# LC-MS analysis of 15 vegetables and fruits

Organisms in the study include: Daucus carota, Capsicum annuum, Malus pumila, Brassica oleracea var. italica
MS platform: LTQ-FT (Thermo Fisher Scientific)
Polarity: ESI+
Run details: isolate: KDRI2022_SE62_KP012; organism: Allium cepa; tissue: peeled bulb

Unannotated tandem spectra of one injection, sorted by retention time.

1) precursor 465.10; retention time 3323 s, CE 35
<peaks>
303.04 <100%>
335.03 <4%>
</peaks>

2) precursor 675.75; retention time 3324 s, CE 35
<peaks>
230.78 <9%>
439.00 <12%>
449.31 <31%>
512.66 <22%>
513.33 <26%>
520.27 <13%>
542.05 <76%>
554.89 <46%>
595.50 <32%>
613.67 <20%>
616.64 <23%>
644.21 <100%>
645.04 <12%>
648.46 <29%>
656.71 <21%>
658.22 <36%>
661.26 <16%>
663.95 <23%>
</peaks>

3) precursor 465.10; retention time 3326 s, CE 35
<peaks>
303.06 <100%>
</peaks>

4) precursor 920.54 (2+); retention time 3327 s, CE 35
<peaks>
412.98 <28%>
467.99 <9%>
561.80 <4%>
591.44 <17%>
630.62 <15%>
658.12 <6%>
746.39 <10%>
762.58 <8%>
806.77 <12%>
899.57 <7%>
901.99 <10%>
1003.49 <9%>
1007.00 <100%>
1047.44 <8%>
1245.81 <7%>
1344.45 <7%>
1593.96 <8%>
1611.54 <41%>
</peaks>

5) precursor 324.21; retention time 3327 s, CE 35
<peaks>
212.04 <4%>
268.13 <100%>
</peaks>

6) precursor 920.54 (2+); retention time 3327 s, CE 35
<peaks>
287.17 <9%>
450.22 <15%>
478.28 <5%>
496.40 <5%>
557.12 <4%>
609.28 <22%>
668.04 <5%>
691.16 <5%>
790.03 <19%>
793.47 <13%>
806.30 <3%>
815.88 <9%>
837.05 <11%>
842.29 <5%>
855.03 <5%>
865.57 <14%>
888.97 <5%>
902.27 <6%>
1047.26 <32%>
1231.68 <16%>
1344.58 <93%>
1345.77 <8%>
1611.63 <100%>
1612.65 <25%>
</peaks>

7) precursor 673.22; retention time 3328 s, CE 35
<peaks>
204.24 <7%>
219.76 <14%>
303.02 <17%>
356.34 <19%>
364.91 <17%>
377.10 <8%>
462.73 <18%>
488.33 <13%>
492.30 <11%>
510.89 <17%>
523.42 <7%>
527.13 <23%>
552.19 <6%>
559.22 <23%>
563.07 <14%>
564.45 <13%>
565.92 <13%>
567.30 <13%>
607.17 <23%>
609.44 <100%>
610.81 <35%>
613.42 <8%>
629.26 <23%>
646.63 <67%>
652.21 <13%>
653.65 <8%>
654.68 <29%>
655.32 <15%>
656.22 <87%>
</peaks>

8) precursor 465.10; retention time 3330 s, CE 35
<peaks>
303.02 <100%>
</peaks>

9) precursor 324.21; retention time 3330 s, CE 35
<peaks>
212.08 <3%>
268.12 <100%>
</peaks>

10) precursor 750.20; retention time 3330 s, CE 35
<peaks>
283.97 <63%>
308.15 <19%>
441.28 <50%>
529.62 <75%>
530.94 <30%>
549.12 <15%>
577.38 <43%>
586.44 <86%>
619.72 <41%>
635.54 <53%>
646.09 <47%>
652.21 <16%>
683.63 <12%>
688.22 <44%>
704.24 <50%>
721.78 <22%>
722.83 <24%>
731.97 <100%>
733.06 <67%>
734.84 <33%>
</peaks>

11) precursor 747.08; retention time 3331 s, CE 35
<peaks>
296.36 <15%>
351.39 <35%>
398.86 <19%>
527.78 <15%>
530.19 <10%>
539.31 <50%>
585.09 <65%>
680.98 <100%>
709.16 <38%>
718.96 <18%>
729.12 <65%>
738.48 <39%>
</peaks>

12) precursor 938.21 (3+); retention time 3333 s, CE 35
<peaks>
496.22 <15%>
613.84 <39%>
614.59 <14%>
709.43 <20%>
824.71 <48%>
828.05 <28%>
888.46 <22%>
893.39 <55%>
920.11 <73%>
935.24 <28%>
938.11 <37%>
1029.39 <18%>
1235.41 <100%>
1340.03 <62%>
1344.19 <41%>
1441.92 <14%>
1451.30 <65%>
1468.83 <64%>
1611.51 <76%>
</peaks>

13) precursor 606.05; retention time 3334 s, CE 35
<peaks>
315.04 <5%>
346.84 <8%>
444.12 <12%>
458.91 <18%>
476.02 <10%>
476.97 <13%>
530.99 <4%>
587.91 <100%>
</peaks>

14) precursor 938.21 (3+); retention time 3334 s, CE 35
<peaks>
474.07 <10%>
510.60 <10%>
543.78 <31%>
590.58 <29%>
594.60 <13%>
609.66 <21%>
626.80 <21%>
677.11 <10%>
717.00 <7%>
835.36 <23%>
866.79 <14%>
870.75 <21%>
888.40 <13%>
893.90 <98%>
895.90 <14%>
900.10 <24%>
901.90 <9%>
919.95 <52%>
920.65 <14%>
947.05 <100%>
1047.32 <31%>
1048.53 <23%>
1086.87 <49%>
1104.70 <11%>
1144.63 <43%>
1200.97 <78%>
1353.52 <14%>
1468.50 <9%>
1469.60 <13%>
1596.74 <24%>
1611.62 <14%>
1612.88 <23%>
1619.68 <46%>
1868.35 <50%>
1893.78 <18%>
</peaks>

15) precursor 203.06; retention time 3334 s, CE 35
<peaks>
112.92 <100%>
118.82 <4%>
120.76 <7%>
127.99 <3%>
137.19 <3%>
140.86 <3%>
143.00 <13%>
146.96 <6%>
156.95 <12%>
159.04 <5%>
161.01 <5%>
162.06 <4%>
166.95 <5%>
171.00 <3%>
175.02 <24%>
184.08 <13%>
184.98 <46%>
</peaks>

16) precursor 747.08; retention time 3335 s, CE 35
<peaks>
254.69 <10%>
392.93 <11%>
470.37 <19%>
477.41 <12%>
478.08 <8%>
564.89 <16%>
584.21 <23%>
586.88 <11%>
601.18 <11%>
604.08 <32%>
612.56 <27%>
627.30 <32%>
650.37 <10%>
699.39 <32%>
708.71 <34%>
711.48 <37%>
712.52 <21%>
728.51 <100%>
729.78 <17%>
</peaks>

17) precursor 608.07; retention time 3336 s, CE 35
<peaks>
348.17 <11%>
591.90 <100%>
</peaks>

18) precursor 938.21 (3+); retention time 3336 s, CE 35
<peaks>
487.03 <25%>
496.20 <31%>
608.96 <9%>
742.17 <12%>
773.15 <39%>
774.05 <37%>
810.18 <15%>
840.14 <20%>
861.11 <22%>
873.41 <100%>
883.45 <17%>
893.81 <35%>
899.60 <79%>
901.47 <22%>
919.80 <41%>
920.75 <32%>
924.56 <22%>
1003.84 <24%>
1035.81 <76%>
1047.33 <70%>
1075.62 <47%>
1092.30 <66%>
1173.88 <18%>
1200.34 <50%>
1201.73 <35%>
1267.47 <26%>
1339.93 <60%>
1344.89 <28%>
1396.47 <11%>
1533.78 <23%>
1611.54 <18%>
</peaks>

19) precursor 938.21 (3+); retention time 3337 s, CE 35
<peaks>
614.26 <24%>
765.84 <18%>
775.72 <11%>
822.44 <33%>
835.27 <23%>
902.87 <27%>
919.14 <18%>
1014.87 <100%>
1155.02 <9%>
</peaks>

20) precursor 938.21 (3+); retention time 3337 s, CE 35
<peaks>
413.40 <20%>
534.79 <17%>
597.06 <6%>
664.53 <6%>
736.59 <6%>
787.57 <6%>
806.34 <16%>
862.84 <8%>
871.43 <18%>
875.19 <11%>
876.15 <11%>
884.48 <11%>
893.86 <100%>
899.33 <6%>
900.02 <98%>
902.37 <20%>
920.03 <14%>
920.74 <11%>
947.27 <19%>
975.81 <10%>
991.03 <7%>
1047.38 <6%>
1086.74 <35%>
1102.34 <19%>
1200.61 <8%>
1201.79 <6%>
1214.67 <10%>
1335.64 <13%>
1340.95 <9%>
1344.44 <15%>
1466.99 <10%>
1469.83 <16%>
1579.64 <13%>
1612.60 <19%>
1791.88 <12%>
1893.07 <18%>
</peaks>

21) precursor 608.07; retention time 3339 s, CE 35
<peaks>
348.10 <11%>
480.06 <3%>
591.83 <100%>
</peaks>

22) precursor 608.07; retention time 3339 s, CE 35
<peaks>
348.06 <6%>
349.17 <9%>
590.84 <100%>
</peaks>

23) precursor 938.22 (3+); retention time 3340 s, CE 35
<peaks>
422.89 <27%>
478.32 <5%>
513.49 <4%>
549.30 <13%>
580.32 <8%>
631.87 <16%>
672.91 <20%>
851.82 <15%>
876.35 <29%>
893.89 <13%>
899.69 <100%>
910.51 <4%>
919.69 <5%>
920.33 <34%>
987.03 <11%>
1024.71 <6%>
1336.01 <15%>
1344.79 <29%>
1359.79 <30%>
1611.46 <10%>
1799.46 <8%>
</peaks>

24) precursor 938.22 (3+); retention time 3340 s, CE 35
<peaks>
565.04 <17%>
599.19 <8%>
610.64 <12%>
645.63 <19%>
720.32 <9%>
721.70 <16%>
724.13 <29%>
746.12 <52%>
797.51 <12%>
806.84 <32%>
809.18 <17%>
885.85 <28%>
893.70 <30%>
899.69 <94%>
903.11 <92%>
904.00 <9%>
916.46 <39%>
921.78 <14%>
925.77 <100%>
937.95 <75%>
1046.98 <12%>
1055.92 <30%>
1068.40 <50%>
1071.50 <33%>
1086.88 <36%>
1087.75 <18%>
1267.85 <9%>
1326.59 <31%>
1335.64 <15%>
1349.64 <34%>
1564.86 <27%>
1611.62 <40%>
1750.05 <56%>
1818.90 <25%>
</peaks>

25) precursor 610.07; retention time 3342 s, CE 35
<peaks>
348.05 <6%>
591.90 <100%>
</peaks>

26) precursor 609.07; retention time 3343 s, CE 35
<peaks>
348.03 <5%>
349.20 <5%>
590.88 <100%>
</peaks>

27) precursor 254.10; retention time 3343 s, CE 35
<peaks>
175.99 <5%>
187.95 <4%>
205.94 <64%>
218.06 <15%>
235.96 <100%>
</peaks>

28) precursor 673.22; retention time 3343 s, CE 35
<peaks>
207.12 <17%>
291.24 <15%>
392.98 <17%>
436.83 <18%>
453.16 <13%>
473.11 <37%>
511.17 <7%>
513.22 <11%>
579.90 <100%>
623.05 <11%>
627.36 <8%>
634.74 <36%>
636.88 <24%>
640.88 <22%>
655.24 <72%>
660.48 <54%>
666.22 <37%>
</peaks>

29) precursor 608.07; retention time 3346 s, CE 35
<peaks>
348.07 <8%>
478.00 <3%>
589.89 <100%>
</peaks>

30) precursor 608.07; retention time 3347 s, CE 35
<peaks>
348.16 <3%>
349.10 <4%>
478.94 <4%>
590.87 <100%>
</peaks>

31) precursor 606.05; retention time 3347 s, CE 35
<peaks>
281.02 <5%>
312.95 <6%>
315.03 <4%>
347.00 <6%>
444.05 <18%>
459.09 <40%>
475.96 <31%>
476.98 <16%>
531.14 <12%>
587.97 <100%>
</peaks>

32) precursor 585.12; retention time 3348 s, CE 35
<peaks>
265.06 <13%>
283.12 <25%>
303.06 <100%>
345.20 <11%>
411.04 <4%>
495.26 <8%>
549.12 <4%>
558.67 <4%>
566.82 <11%>
567.50 <5%>
</peaks>

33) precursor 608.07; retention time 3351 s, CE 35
<peaks>
348.07 <6%>
477.97 <5%>
589.87 <100%>
</peaks>

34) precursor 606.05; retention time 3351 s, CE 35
<peaks>
312.95 <4%>
314.98 <5%>
346.97 <16%>
443.93 <10%>
459.06 <43%>
475.88 <24%>
476.95 <13%>
531.12 <14%>
588.03 <100%>
</peaks>

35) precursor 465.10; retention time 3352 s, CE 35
<peaks>
303.05 <100%>
</peaks>

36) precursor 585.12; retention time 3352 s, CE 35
<peaks>
265.06 <19%>
282.94 <22%>
303.10 <100%>
345.08 <9%>
431.15 <4%>
567.08 <19%>
</peaks>

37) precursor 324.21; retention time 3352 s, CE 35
<peaks>
212.14 <3%>
268.13 <100%>
</peaks>

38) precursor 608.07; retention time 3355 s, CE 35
<peaks>
348.08 <7%>
461.05 <3%>
478.05 <6%>
589.90 <100%>
</peaks>

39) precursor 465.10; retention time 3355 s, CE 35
<peaks>
303.04 <100%>
</peaks>

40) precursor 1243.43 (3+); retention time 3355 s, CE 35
<peaks>
719.21 <8%>
834.48 <49%>
837.14 <8%>
904.50 <51%>
1066.53 <7%>
1089.67 <5%>
1102.90 <6%>
1166.49 <14%>
1167.51 <10%>
1185.54 <15%>
1186.69 <6%>
1196.85 <14%>
1202.51 <7%>
1204.15 <100%>
1204.84 <21%>
1205.52 <10%>
1207.93 <35%>
1213.64 <9%>
1267.07 <7%>
1271.24 <5%>
1311.72 <26%>
1313.08 <17%>
1328.44 <13%>
1354.23 <8%>
1410.57 <5%>
1411.84 <16%>
1446.75 <20%>
1479.53 <5%>
1482.42 <11%>
1511.78 <5%>
1535.69 <7%>
1580.40 <8%>
1707.78 <16%>
1708.63 <5%>
1793.07 <7%>
1988.94 <12%>
</peaks>
